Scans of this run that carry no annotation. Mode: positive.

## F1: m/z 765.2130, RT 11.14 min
{"msms": [[762.758, 39], [762.525, 57], [762.020, 36], [745.843, 45], [737.505, 45], [716.824, 94], [716.492, 100], [716.155, 54], [702.489, 36], [702.147, 72], [701.818, 71], [701.477, 57], [687.141, 43], [686.810, 38], [613.410, 47], [563.376, 44], [533.347, 37], [526.335, 54], [504.328, 44], [497.323, 42], [475.309, 36], [467.306, 48], [453.802, 47], [439.792, 37], [439.274, 35], [389.253, 37], [157.128, 34], [117.096, 37]]}

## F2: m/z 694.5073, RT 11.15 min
{"msms": [[692.964, 52], [692.718, 40], [692.468, 100], [692.224, 72], [691.962, 50], [668.459, 41], [668.126, 53], [547.364, 50], [518.348, 47], [496.333, 51], [489.319, 40], [467.313, 53], [460.806, 36], [460.303, 75], [447.293, 51], [438.793, 37], [438.291, 83], [433.277, 45], [431.781, 37], [431.281, 72], [409.270, 49], [402.263, 66], [389.253, 55], [380.248, 48], [375.239, 50], [373.242, 41], [371.247, 36], [117.096, 44]]}

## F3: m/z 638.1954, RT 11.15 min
{"msms": [[636.431, 100], [636.390, 54], [635.414, 87], [634.658, 61], [633.683, 55], [519.335, 74], [439.279, 54], [226.956, 62], [170.032, 52], [133.089, 61]]}

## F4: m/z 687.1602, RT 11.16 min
{"msms": [[685.453, 75], [679.458, 68], [668.127, 38], [667.792, 100], [667.458, 84], [621.421, 50], [563.376, 62], [554.372, 42], [525.355, 48], [505.336, 70], [496.831, 30], [496.331, 75], [467.814, 39], [467.312, 86], [447.293, 76], [438.793, 37], [438.291, 87], [409.269, 84], [389.252, 56], [380.249, 65], [371.243, 30], [351.228, 36], [313.202, 31], [186.129, 34], [175.136, 34], [117.095, 46]]}

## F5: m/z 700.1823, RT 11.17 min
{"msms": [[697.465, 30], [697.215, 68], [697.149, 24], [696.965, 100], [696.713, 98], [696.462, 32], [679.460, 21], [665.447, 19], [621.419, 17], [563.379, 18], [547.365, 17], [518.343, 21], [491.327, 16], [489.320, 21], [467.310, 22], [460.301, 22], [447.297, 22], [438.290, 19], [433.276, 18], [431.287, 23], [409.266, 26], [402.262, 22], [389.256, 16], [380.247, 18]]}

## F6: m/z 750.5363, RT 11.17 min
{"msms": [[748.529, 19], [747.506, 25], [747.002, 17], [731.498, 29], [731.159, 20], [730.828, 18], [707.474, 17], [702.484, 39], [702.149, 48], [701.815, 100], [701.483, 65], [695.455, 21], [686.798, 20], [533.343, 14], [518.344, 16], [505.338, 36], [482.317, 15], [475.809, 16], [475.302, 28], [447.290, 33], [446.788, 21], [446.285, 15], [438.284, 24], [417.267, 16], [409.275, 14], [405.246, 18], [380.247, 16], [117.095, 18]]}

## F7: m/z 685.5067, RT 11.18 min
{"msms": [[683.132, 19], [682.800, 39], [682.702, 22], [682.464, 100], [682.199, 29], [682.132, 45], [681.945, 19], [680.468, 20], [679.461, 47], [621.421, 33], [563.375, 28], [554.374, 23], [505.335, 32], [496.831, 19], [496.331, 29], [467.812, 25], [467.313, 45], [447.293, 47], [438.787, 20], [438.290, 43], [429.284, 19], [409.269, 42], [389.251, 38], [380.247, 26], [331.213, 20], [175.137, 24], [117.095, 29]]}

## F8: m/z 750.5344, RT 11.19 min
{"msms": [[747.513, 30], [747.256, 24], [746.759, 22], [737.502, 20], [731.498, 21], [702.491, 30], [702.151, 42], [701.815, 100], [701.485, 59], [687.474, 35], [687.140, 46], [686.799, 35], [679.462, 19], [562.362, 19], [511.332, 23], [504.835, 25], [504.331, 28], [482.323, 19], [475.302, 30], [467.310, 20], [460.802, 20], [447.299, 34], [446.286, 24], [409.269, 27], [405.248, 20], [388.243, 22], [117.095, 19], [99.085, 19]]}

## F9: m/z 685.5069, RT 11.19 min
{"msms": [[683.142, 34], [682.803, 51], [682.464, 100], [682.202, 34], [682.132, 30], [680.461, 29], [679.459, 65], [622.424, 34], [621.417, 53], [563.378, 53], [554.374, 30], [525.854, 46], [525.353, 57], [505.337, 66], [496.329, 65], [467.814, 30], [467.312, 76], [447.294, 73], [438.792, 39], [438.293, 95], [409.774, 40], [409.270, 54], [389.254, 86], [380.249, 42], [351.227, 32], [175.138, 29], [117.096, 45]]}

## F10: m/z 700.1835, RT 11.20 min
{"msms": [[697.468, 35], [697.214, 81], [697.147, 19], [696.966, 100], [696.712, 89], [696.457, 27], [679.463, 21], [665.440, 14], [621.418, 13], [525.353, 13], [518.350, 15], [489.319, 21], [467.311, 14], [460.305, 17], [447.294, 17], [438.288, 17], [433.280, 16], [431.285, 17], [409.268, 19], [402.261, 14], [389.254, 15], [380.247, 17], [373.237, 15], [117.095, 15]]}

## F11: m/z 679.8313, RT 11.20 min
{"msms": [[677.711, 21], [677.457, 35], [621.418, 31], [583.896, 26], [583.394, 23], [554.373, 34], [525.852, 34], [525.352, 47], [505.335, 34], [496.835, 29], [496.330, 73], [467.810, 36], [467.312, 79], [447.295, 68], [438.789, 61], [438.291, 85], [409.769, 32], [409.271, 100], [389.252, 69], [380.748, 34], [380.250, 68], [351.226, 39], [331.213, 27], [313.200, 39], [233.179, 21], [186.129, 26], [175.136, 36], [117.095, 47]]}

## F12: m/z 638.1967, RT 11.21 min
{"msms": [[636.383, 40], [635.417, 100], [635.105, 40], [634.790, 36], [313.199, 32]]}

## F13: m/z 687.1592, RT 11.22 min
{"msms": [[685.455, 100], [680.465, 32], [679.461, 63], [621.419, 58], [563.378, 46], [525.353, 37], [505.336, 40], [496.832, 37], [496.332, 58], [467.811, 36], [467.310, 80], [447.294, 69], [438.791, 40], [438.291, 65], [409.270, 62], [389.253, 58], [380.250, 47], [117.095, 34]]}

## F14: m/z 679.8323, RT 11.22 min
{"msms": [[621.420, 24], [563.378, 23], [554.373, 33], [525.856, 30], [525.355, 48], [505.335, 42], [496.832, 29], [496.332, 66], [467.814, 39], [467.311, 73], [447.296, 62], [439.294, 24], [438.792, 49], [438.291, 100], [409.772, 27], [409.268, 86], [389.252, 56], [380.751, 26], [380.250, 48], [371.245, 25], [351.228, 33], [331.216, 23], [322.206, 22], [313.201, 26], [186.129, 26], [175.137, 30], [157.107, 25], [117.096, 44]]}

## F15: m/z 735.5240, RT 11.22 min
{"msms": [[733.505, 17], [733.169, 15], [732.163, 16], [731.839, 28], [716.821, 26], [716.485, 31], [716.157, 30], [709.469, 15], [688.138, 16], [687.809, 19], [687.472, 45], [687.134, 100], [686.803, 61], [679.454, 12], [621.413, 16], [540.354, 13], [511.332, 12], [505.335, 15], [489.330, 15], [467.311, 14], [438.296, 15], [424.273, 17], [409.775, 13], [380.246, 12], [175.136, 12], [157.124, 12], [132.106, 16], [117.096, 17]]}

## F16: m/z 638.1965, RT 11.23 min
{"msms": [[636.409, 39], [635.916, 53], [635.429, 100], [634.762, 35], [553.316, 34]]}

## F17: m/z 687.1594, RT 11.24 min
{"msms": [[685.457, 100], [679.464, 51], [621.422, 50], [563.382, 35], [554.373, 26], [525.353, 30], [505.337, 42], [496.333, 42], [467.814, 29], [467.311, 46], [447.296, 53], [438.794, 27], [438.293, 56], [409.270, 53], [389.255, 41], [380.248, 36]]}

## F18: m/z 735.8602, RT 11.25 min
{"msms": [[718.982, 20], [716.504, 35], [688.143, 19], [687.807, 29], [687.475, 95], [687.139, 100], [686.811, 71], [679.456, 19], [651.434, 21], [540.364, 19], [525.864, 21], [505.340, 23], [496.343, 19], [482.322, 31], [467.816, 22], [467.309, 22], [453.297, 28], [447.296, 26], [438.292, 25], [424.274, 53], [409.770, 19], [389.252, 22], [380.251, 20], [132.108, 23], [117.096, 33]]}

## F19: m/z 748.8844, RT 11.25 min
{"msms": [[747.261, 33], [747.007, 40], [746.763, 58], [746.518, 47], [746.175, 47], [745.845, 85], [745.502, 61], [745.177, 69], [702.169, 44], [701.816, 85], [701.485, 67], [687.485, 45], [687.145, 100], [686.805, 59], [533.860, 40], [533.359, 45], [504.331, 43], [489.315, 35], [460.300, 35], [447.303, 37], [438.795, 35], [438.286, 47], [417.272, 41], [409.267, 48], [389.256, 45], [380.249, 40], [117.098, 47]]}

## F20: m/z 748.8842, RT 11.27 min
{"msms": [[747.006, 34], [746.757, 28], [745.841, 100], [745.509, 100], [745.168, 69], [737.507, 41], [701.822, 41], [701.479, 38], [687.482, 63], [687.144, 78], [686.803, 59], [679.467, 28], [649.435, 30], [621.419, 44], [563.380, 36], [505.339, 39], [496.329, 27], [475.805, 36], [467.312, 35], [453.293, 30], [447.298, 36], [446.787, 40], [446.291, 38], [438.293, 42], [417.265, 51], [389.253, 32], [380.249, 31], [117.095, 33]]}

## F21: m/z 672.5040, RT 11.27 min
{"msms": [[670.942, 95], [670.704, 52], [670.455, 43], [652.685, 26], [652.447, 24], [623.420, 42], [621.420, 57], [563.383, 49], [548.360, 26], [506.340, 33], [505.340, 60], [453.296, 28], [448.296, 30], [447.298, 100], [435.254, 30], [429.283, 34], [381.248, 29], [233.179, 46], [195.153, 27], [175.139, 72], [166.131, 36], [157.128, 38], [137.110, 69], [117.096, 98], [115.080, 37], [108.090, 51], [99.084, 57], [87.050, 37]]}

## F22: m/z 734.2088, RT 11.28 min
{"msms": [[731.829, 12], [731.496, 28], [731.164, 34], [730.836, 35], [716.156, 12], [709.470, 16], [687.812, 26], [687.473, 26], [687.141, 100], [686.805, 98], [621.424, 20], [563.378, 16], [540.362, 20], [525.856, 12], [525.350, 12], [505.337, 15], [482.322, 21], [460.301, 12], [453.301, 17], [447.294, 16], [419.261, 13], [409.271, 17], [351.231, 13], [186.131, 12]]}

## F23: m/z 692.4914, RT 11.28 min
{"msms": [[689.473, 18], [689.151, 26], [688.814, 100], [688.481, 40], [688.137, 18], [675.457, 24], [675.205, 23], [674.964, 28], [674.704, 61], [674.451, 57], [667.453, 16], [547.857, 17], [547.364, 22], [525.357, 19], [518.334, 16], [496.340, 18], [489.325, 19], [467.306, 27], [460.305, 29], [447.292, 20], [438.791, 25], [438.293, 27], [431.288, 26], [409.271, 34], [402.265, 24], [380.252, 21], [371.244, 18], [117.093, 23]]}

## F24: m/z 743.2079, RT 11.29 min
{"msms": [[741.492, 10], [741.157, 8], [740.827, 9], [740.001, 8], [739.761, 7], [721.834, 8], [721.496, 7], [721.167, 18], [720.825, 16], [688.146, 12], [687.809, 43], [687.471, 78], [687.140, 99], [687.023, 6], [686.806, 100], [533.358, 7], [525.355, 7], [505.341, 6], [504.326, 7], [475.307, 13], [467.311, 7], [447.293, 10], [446.293, 14], [438.292, 6], [417.764, 6], [417.265, 7], [409.272, 8], [359.224, 6]]}

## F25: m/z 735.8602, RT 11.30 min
{"msms": [[733.745, 19], [733.491, 31], [733.245, 31], [732.991, 29], [709.469, 21], [687.811, 26], [687.473, 51], [687.141, 100], [686.803, 71], [679.461, 21], [651.429, 23], [598.896, 18], [593.390, 18], [540.359, 28], [511.338, 28], [505.336, 24], [496.329, 24], [482.314, 32], [467.316, 23], [453.295, 35], [447.293, 28], [438.294, 18], [431.282, 18], [424.276, 24], [395.255, 26], [389.254, 28], [361.224, 24], [175.138, 18]]}

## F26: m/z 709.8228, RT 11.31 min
{"msms": [[708.224, 7], [707.972, 10], [707.719, 8], [707.476, 12], [707.154, 9], [706.820, 17], [706.488, 23], [706.151, 11], [696.712, 2], [688.480, 5], [688.144, 13], [687.809, 30], [687.476, 71], [687.141, 100], [686.806, 95]]}

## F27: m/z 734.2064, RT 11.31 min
{"msms": [[731.833, 19], [731.499, 18], [731.166, 36], [730.835, 22], [687.808, 31], [687.475, 58], [687.140, 83], [686.804, 100], [679.466, 24], [569.377, 20], [563.378, 19], [511.330, 21], [505.335, 18], [496.332, 21], [482.319, 26], [467.316, 28], [453.301, 28], [438.290, 30], [424.278, 29], [419.264, 22], [409.271, 35], [395.254, 31], [389.253, 18], [366.236, 19], [117.095, 30]]}

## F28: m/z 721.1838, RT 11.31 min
{"msms": [[719.483, 23], [719.234, 28], [718.980, 39], [718.793, 14], [718.724, 48], [718.477, 25], [717.488, 27], [703.483, 17], [702.979, 20], [702.486, 25], [702.149, 74], [701.818, 100], [701.481, 97], [679.461, 14], [621.428, 16], [563.376, 17], [447.292, 28], [402.266, 14], [389.256, 22], [233.177, 15], [226.950, 15], [175.137, 17], [157.123, 17], [157.109, 16], [132.106, 27], [118.091, 21], [117.096, 18], [86.101, 19]]}

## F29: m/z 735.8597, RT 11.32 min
{"msms": [[733.738, 47], [733.482, 54], [733.235, 77], [709.475, 41], [687.801, 46], [687.480, 61], [687.139, 100], [686.805, 91], [540.358, 35], [511.836, 44], [511.333, 39], [505.337, 35], [482.819, 37], [482.312, 45], [467.308, 48], [453.795, 41], [453.299, 61], [447.295, 48], [438.293, 41], [424.275, 42], [409.272, 45], [389.252, 37], [117.097, 44], [99.086, 39]]}

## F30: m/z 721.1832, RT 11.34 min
{"msms": [[719.468, 32], [719.233, 36], [718.979, 54], [718.729, 57], [718.469, 43], [718.007, 28], [717.481, 29], [703.474, 34], [703.225, 27], [702.148, 70], [701.817, 92], [701.474, 100], [686.806, 29], [679.466, 38], [621.416, 33], [518.344, 29], [505.331, 43], [467.310, 47], [447.293, 64], [438.289, 35], [431.281, 52], [429.288, 32], [409.276, 29], [402.764, 33], [389.258, 33], [313.203, 30], [186.130, 28], [132.106, 54]]}

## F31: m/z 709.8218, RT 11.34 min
{"msms": [[708.216, 6], [707.970, 7], [707.811, 4], [707.722, 13], [707.483, 14], [707.153, 25], [706.975, 2], [706.820, 47], [706.737, 3], [706.488, 62], [706.152, 36], [688.473, 4], [688.141, 12], [687.805, 34], [687.474, 72], [687.388, 2], [687.139, 100], [686.805, 85]]}

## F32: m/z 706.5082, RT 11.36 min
{"msms": [[704.222, 4], [703.983, 9], [703.729, 18], [703.482, 31], [703.226, 26], [703.141, 4], [702.982, 15], [702.821, 5], [702.488, 3], [692.720, 3], [692.476, 4], [692.219, 3], [691.972, 3], [688.471, 3], [688.144, 11], [687.805, 28], [687.473, 51], [687.138, 96], [686.805, 100], [685.960, 8], [674.955, 3], [467.314, 5], [447.297, 4], [438.289, 3], [389.253, 3], [175.137, 4], [157.109, 3], [117.096, 4]]}

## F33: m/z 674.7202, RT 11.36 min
{"msms": [[671.444, 33], [621.423, 26], [603.402, 33], [563.372, 51], [561.364, 35], [505.327, 31], [496.331, 64], [489.324, 28], [467.307, 81], [447.292, 99], [438.294, 55], [429.282, 37], [409.270, 63], [389.256, 41], [380.247, 39], [371.240, 26], [313.203, 25], [255.164, 26], [233.175, 41], [175.136, 40], [157.126, 33], [157.111, 27], [137.111, 29], [133.092, 25], [117.094, 100], [115.079, 25], [108.090, 90], [99.085, 34]]}

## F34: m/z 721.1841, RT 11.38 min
{"msms": [[719.234, 53], [718.727, 66], [718.474, 54], [702.150, 52], [701.484, 55], [665.447, 63], [621.417, 66], [563.379, 55], [547.363, 68], [525.352, 54], [518.846, 71], [518.343, 67], [505.341, 100], [496.332, 74], [491.325, 55], [489.321, 67], [467.812, 55], [467.312, 75], [460.303, 63], [447.295, 68], [438.290, 62], [433.278, 72], [431.282, 90], [409.270, 66], [402.265, 57], [389.250, 61], [380.247, 63], [117.096, 58]]}

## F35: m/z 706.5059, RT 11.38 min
{"msms": [[704.226, 6], [703.977, 13], [703.730, 30], [703.480, 51], [703.226, 46], [703.151, 7], [702.982, 23], [702.820, 8], [692.473, 9], [692.213, 5], [688.146, 11], [687.809, 28], [687.475, 66], [687.140, 89], [686.804, 100], [685.958, 9], [679.459, 7], [525.356, 6], [505.333, 8], [496.328, 10], [467.314, 5], [447.300, 10], [438.289, 8], [409.272, 9], [389.255, 6], [380.250, 7], [351.225, 6], [175.135, 6]]}

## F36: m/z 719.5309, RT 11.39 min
{"msms": [[717.491, 55], [717.246, 38], [716.985, 37], [716.824, 100], [716.497, 59], [716.155, 39], [703.229, 46], [679.466, 43], [621.423, 67], [563.376, 45], [547.362, 38], [525.355, 48], [518.348, 53], [505.335, 40], [496.332, 51], [491.321, 39], [489.324, 43], [467.312, 50], [460.307, 59], [447.301, 37], [433.281, 40], [431.282, 56], [409.267, 49], [402.261, 56], [380.248, 40], [175.136, 38], [117.094, 52]]}

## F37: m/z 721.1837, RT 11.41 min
{"msms": [[679.457, 56], [621.417, 50], [607.409, 51], [525.357, 50], [518.347, 76], [505.338, 71], [496.329, 62], [491.320, 57], [489.319, 62], [467.311, 100], [460.304, 81], [447.295, 59], [438.790, 52], [438.291, 86], [433.280, 59], [431.281, 49], [409.769, 53], [409.271, 91], [402.259, 52], [389.253, 57], [375.238, 49], [373.242, 68]]}

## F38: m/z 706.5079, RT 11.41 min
{"msms": [[704.506, 10], [704.221, 9], [703.977, 23], [703.729, 37], [703.479, 59], [703.227, 63], [702.977, 48], [687.805, 16], [687.471, 66], [687.142, 100], [686.803, 83], [679.463, 20], [621.414, 19], [563.376, 9], [554.374, 10], [525.355, 14], [505.337, 14], [496.332, 14], [467.815, 14], [467.316, 14], [447.291, 19], [438.289, 15], [409.269, 17], [389.256, 9], [380.250, 12], [186.126, 14], [117.095, 12]]}

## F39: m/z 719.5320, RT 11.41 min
{"msms": [[717.740, 72], [717.489, 63], [717.244, 57], [716.824, 64], [716.487, 82], [716.151, 59], [679.463, 78], [665.444, 83], [607.404, 61], [576.380, 56], [547.363, 63], [518.345, 89], [496.335, 61], [489.321, 93], [467.813, 63], [467.310, 60], [460.805, 60], [460.301, 69], [447.293, 100], [438.295, 95], [433.277, 60], [431.279, 80], [409.269, 71], [402.262, 65], [380.248, 68]]}

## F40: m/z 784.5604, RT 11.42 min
{"msms": [[781.878, 29], [781.516, 46], [765.529, 32], [736.162, 75], [735.824, 74], [735.504, 60], [722.477, 29], [721.493, 75], [721.154, 100], [720.827, 67], [706.486, 58], [679.443, 29], [584.376, 32], [555.365, 38], [540.361, 30], [526.838, 35], [525.347, 44], [497.323, 29], [468.306, 29], [467.301, 29], [439.274, 42], [417.265, 34], [402.260, 29], [389.252, 42], [371.251, 29], [157.127, 38], [157.102, 31], [89.066, 30]]}

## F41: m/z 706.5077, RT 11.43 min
{"msms": [[703.978, 30], [703.726, 47], [703.478, 68], [703.226, 88], [702.973, 55], [687.472, 61], [687.138, 97], [686.804, 100], [679.462, 44], [621.419, 26], [563.377, 38], [525.354, 28], [505.335, 32], [496.833, 33], [496.331, 48], [467.812, 34], [467.314, 51], [447.295, 52], [438.791, 38], [438.290, 48], [409.770, 35], [409.266, 60], [389.252, 42], [380.749, 22], [380.249, 35], [117.094, 32]]}

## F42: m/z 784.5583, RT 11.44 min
{"msms": [[781.541, 40], [736.169, 71], [735.835, 87], [735.503, 91], [721.841, 34], [721.501, 36], [721.155, 100], [720.824, 51], [707.160, 57], [706.812, 62], [706.479, 64], [686.794, 38], [679.464, 42], [642.424, 35], [621.415, 40], [598.402, 32], [583.893, 37], [540.366, 33], [526.349, 69], [525.352, 34], [482.827, 39], [475.810, 36], [468.301, 46], [439.279, 38], [429.282, 45], [381.249, 38], [226.958, 34], [117.094, 43]]}

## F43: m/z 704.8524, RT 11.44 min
{"msms": [[703.227, 100], [702.971, 59], [702.480, 20], [702.146, 49], [701.813, 83], [701.479, 53], [687.477, 17], [687.141, 33], [686.806, 36], [679.467, 30], [621.417, 30], [563.374, 26], [554.374, 16], [525.352, 26], [505.333, 27], [496.333, 29], [467.810, 20], [467.310, 29], [447.293, 31], [438.792, 28], [438.289, 25], [409.768, 20], [409.270, 33], [389.250, 21], [380.250, 39], [351.226, 16], [175.138, 20], [117.095, 15]]}

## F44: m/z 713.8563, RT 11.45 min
{"msms": [[712.136, 13], [711.976, 38], [711.726, 44], [711.476, 100], [711.222, 82], [710.975, 78], [687.803, 15], [687.475, 18], [554.374, 11], [547.367, 13], [518.344, 11], [496.836, 13], [496.332, 17], [489.324, 19], [467.310, 27], [460.303, 22], [447.291, 12], [438.794, 13], [438.291, 25], [433.279, 17], [431.782, 14], [431.283, 20], [409.269, 18], [402.264, 20], [389.253, 17], [380.249, 14], [373.241, 17], [117.094, 15]]}

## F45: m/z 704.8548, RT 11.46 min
{"msms": [[703.226, 100], [702.980, 73], [702.480, 21], [702.147, 39], [701.811, 56], [701.480, 36], [686.803, 35], [680.461, 23], [679.460, 44], [621.415, 48], [563.379, 31], [554.877, 24], [554.369, 21], [525.354, 35], [505.335, 31], [496.833, 24], [496.335, 58], [467.810, 25], [467.311, 48], [447.292, 58], [438.789, 30], [438.290, 43], [409.771, 29], [409.272, 62], [389.254, 41], [380.249, 37], [371.245, 21], [351.229, 20]]}

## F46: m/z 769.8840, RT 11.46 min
{"msms": [[750.513, 26], [750.173, 19], [722.485, 15], [721.498, 47], [721.166, 100], [720.818, 46], [714.747, 16], [706.818, 20], [706.488, 52], [706.155, 33], [562.369, 14], [505.331, 12], [504.331, 21], [496.336, 12], [491.322, 15], [475.809, 12], [447.290, 17], [438.290, 20], [433.274, 15], [431.282, 12], [417.269, 17], [409.273, 12], [405.248, 13], [380.248, 13], [366.240, 12], [226.957, 14], [117.096, 13], [99.087, 13]]}

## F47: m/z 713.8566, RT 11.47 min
{"msms": [[712.219, 10], [712.150, 14], [711.971, 28], [711.810, 11], [711.726, 48], [711.476, 100], [711.222, 98], [710.976, 76], [710.485, 9], [547.358, 9], [525.352, 10], [518.344, 16], [505.331, 9], [496.329, 16], [467.309, 16], [460.303, 18], [447.295, 14], [438.288, 17], [433.278, 12], [431.787, 11], [431.284, 23], [409.772, 10], [409.271, 20], [402.260, 21], [389.253, 13], [380.248, 12], [373.235, 11], [117.096, 16]]}

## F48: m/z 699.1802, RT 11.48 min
{"msms": [[696.968, 25], [696.710, 45], [696.458, 24], [679.466, 28], [621.415, 22], [563.378, 26], [554.372, 41], [525.853, 28], [525.351, 43], [505.339, 34], [496.832, 40], [496.331, 58], [467.810, 56], [467.313, 94], [447.294, 64], [438.792, 53], [438.290, 100], [409.773, 34], [409.267, 56], [389.251, 51], [380.751, 21], [380.246, 67], [371.240, 24], [351.227, 34], [342.222, 22], [313.200, 26], [175.137, 22], [117.096, 44]]}

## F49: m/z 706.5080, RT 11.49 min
{"msms": [[703.479, 66], [703.223, 49], [679.459, 74], [621.422, 55], [563.375, 47], [554.375, 47], [525.351, 55], [505.335, 56], [496.834, 42], [496.331, 76], [467.810, 39], [467.309, 69], [447.293, 81], [438.789, 40], [438.290, 100], [409.270, 85], [389.252, 75], [380.246, 49], [186.129, 38], [117.095, 42]]}

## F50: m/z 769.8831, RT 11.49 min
{"msms": [[767.513, 20], [753.510, 45], [751.019, 20], [722.163, 26], [721.824, 36], [721.490, 64], [721.165, 79], [720.825, 100], [707.150, 22], [706.816, 33], [706.485, 70], [706.142, 56], [665.454, 19], [621.424, 20], [562.367, 27], [533.346, 27], [505.331, 19], [504.329, 19], [475.312, 30], [467.316, 39], [438.281, 20], [417.263, 20], [409.273, 21], [389.253, 33], [388.261, 19], [380.244, 21], [347.205, 25], [87.051, 24]]}

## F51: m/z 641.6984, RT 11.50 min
{"msms": [[640.096, 46], [639.417, 91], [638.430, 100], [424.283, 51], [389.252, 47], [176.070, 47]]}

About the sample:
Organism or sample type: Mus musculus
MS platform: impact
This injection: method: LC-MS C18 positive ESI, maXis Impact; infection phase: post; latitude and longitude as deposited: 32.84 N, 117.26 W; time: day 64 post-infection; health: Chagas disease (infected); extract: 50% methanol; material: feces; treatment: Trypanosoma cruzi infection (CL+Luc)
